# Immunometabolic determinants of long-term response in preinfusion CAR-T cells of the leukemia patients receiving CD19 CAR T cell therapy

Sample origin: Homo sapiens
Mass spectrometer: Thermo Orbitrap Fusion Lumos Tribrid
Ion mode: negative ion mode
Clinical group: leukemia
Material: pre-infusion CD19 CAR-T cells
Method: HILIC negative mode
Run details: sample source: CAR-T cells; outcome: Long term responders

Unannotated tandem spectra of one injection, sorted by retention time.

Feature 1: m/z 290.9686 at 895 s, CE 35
strong (>30%): 61.9881
medium (5-30%): 59.0135 79.9571 142.9440
weak (<5%): 184.9545 214.9138 232.9243

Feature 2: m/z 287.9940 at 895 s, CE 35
strong (>30%): 59.0136
medium (5-30%): 60.0169 204.9738 228.9739
weak (<5%): 61.9881 143.9516 144.9520 203.9728

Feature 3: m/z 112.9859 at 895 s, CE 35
strong (>30%): 68.9955
weak (<5%): 112.9854

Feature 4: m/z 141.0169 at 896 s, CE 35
strong (>30%): 59.0135

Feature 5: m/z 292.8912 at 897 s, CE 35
strong (>30%): 214.9133 220.1461 221.1539 232.9241 236.1048 274.8801
medium (5-30%): 61.9880 96.9597 136.0888 192.1152 193.1593 205.1227 292.8908
weak (<5%): 71.0135 177.0915 218.0941 232.9839 249.1851

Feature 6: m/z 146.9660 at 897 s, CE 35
strong (>30%): 61.9881
weak (<5%): 76.9698

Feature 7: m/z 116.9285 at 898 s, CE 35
strong (>30%): 99.9254 116.9280
medium (5-30%): 59.0135
weak (<5%): 73.0291 75.0084

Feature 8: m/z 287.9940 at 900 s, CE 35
strong (>30%): 58.5545 65.4657 69.0402 81.6860 81.7341 85.2002 88.6298 92.8560 95.4866 96.2778 97.4221 113.3511 145.5997 151.6379 178.2933

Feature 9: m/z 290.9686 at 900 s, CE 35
strong (>30%): 178.2926
medium (5-30%): 66.2309 83.7697 94.5499 101.8927 178.9019 193.4373 227.5280
